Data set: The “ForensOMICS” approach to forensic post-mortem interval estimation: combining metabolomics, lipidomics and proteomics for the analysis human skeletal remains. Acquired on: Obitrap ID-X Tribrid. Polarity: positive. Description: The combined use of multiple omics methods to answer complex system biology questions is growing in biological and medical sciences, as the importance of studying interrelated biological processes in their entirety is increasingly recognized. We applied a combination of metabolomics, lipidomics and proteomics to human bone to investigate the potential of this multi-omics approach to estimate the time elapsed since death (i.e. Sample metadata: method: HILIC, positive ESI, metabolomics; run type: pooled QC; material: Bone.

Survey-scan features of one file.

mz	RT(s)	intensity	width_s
173.4597	418	1.1e5	10
327.1652	418	5.8e4	7
140.9587	418	5.6e4	5
286.1750	418	5.4e4	5
188.1275	418	5.1e4	7
288.1655	419	1.7e5	5
483.2549	419	6.3e4	5
203.1019	419	1.2e5	5
262.1640	420	9.5e4	5
132.1126	421	1.8e5	5
525.2652	422	6.8e4	8
178.1432	423	3.1e5	5
146.1170	423	1.7e5	5
144.0762	423	8.3e4	5
312.1545	423	7.5e4	7
352.1471	424	5.4e4	9
126.0545	424	2.7e5	6
275.1705	425	5.2e4	5
115.0861	427	1.3e5	5
161.9690	427	6.2e4	22
492.8151	427	3.9e5	8
470.8104	427	3.5e5	7
489.8052	427	3.2e5	6
512.8207	427	3.0e5	11
469.7990	427	2.1e5	7
427.8134	427	1.6e5	14
488.8211	427	1.0e5	6
487.8097	427	6.6e4	6
510.8253	427	6.6e4	7
412.7826	427	5.8e4	6
138.0544	427	5.8e4	5
184.9849	428	2.9e5	14
139.9873	428	1.7e5	14
143.9584	428	1.4e5	11
186.9803	428	1.2e5	17
127.0861	428	1.1e5	6
140.9952	428	1.1e5	12
428.7974	428	1.1e5	8
190.0492	428	8.9e4	6
226.1543	428	8.0e4	6
142.9906	428	5.2e4	13
521.7709	428	3.0e5	15
134.1171	428	7.9e4	5
451.7887	429	1.0e5	7
454.7859	429	6.2e4	7
217.1540	429	6.2e4	6
410.7871	430	2.1e5	7
429.8091	430	6.9e4	7
451.8135	430	5.1e4	19
638.6979	431	8.3e4	7
141.9828	432	8.4e4	14
571.7128	432	7.5e4	8
573.2974	432	5.6e4	5
173.1390	433	2.2e5	10
183.1120	433	6.2e4	4
425.2136	433	1.0e5	5
369.1764	434	8.1e4	15
196.1437	434	7.9e4	5
621.7682	435	7.3e4	3
570.7108	435	3.8e5	11
306.8910	435	1.9e5	10
587.7372	435	1.6e5	4
687.6378	435	1.5e5	2
301.8873	435	1.2e5	2
468.8146	435	8.9e4	4
280.8668	435	8.8e4	2
568.7149	435	8.7e4	4
588.7208	435	7.3e4	2
183.0232	436	6.4e4	3
181.0250	437	1.3e5	3
346.1825	437	9.9e4	4
636.4640	437	6.0e4	2
538.3438	437	5.5e4	10
270.1075	437	1.0e5	6
150.0768	438	8.4e4	5
144.9815	439	3.1e5	9
145.0966	439	3.0e5	21
835.5832	439	2.2e5	2
552.3499	439	2.2e5	3
557.9125	439	2.1e5	2
668.4800	439	1.8e5	2
731.9570	439	1.8e5	2
194.1168	439	1.7e5	2
330.1648	439	1.5e5	6
478.9731	439	1.5e5	2
712.5060	439	1.4e5	3
580.4270	439	1.4e5	3
539.0472	439	1.4e5	3
596.3761	439	1.3e5	3
445.2869	439	1.3e5	2
611.0508	439	1.2e5	2
901.6213	439	1.0e5	4
577.8663	439	1.0e5	2
563.7357	439	1.0e5	2
305.1560	439	9.9e4	2
844.0827	439	9.9e4	3
496.2507	439	9.7e4	3
905.6936	439	9.3e4	3
467.8015	439	9.2e4	3
393.2090	439	9.1e4	5
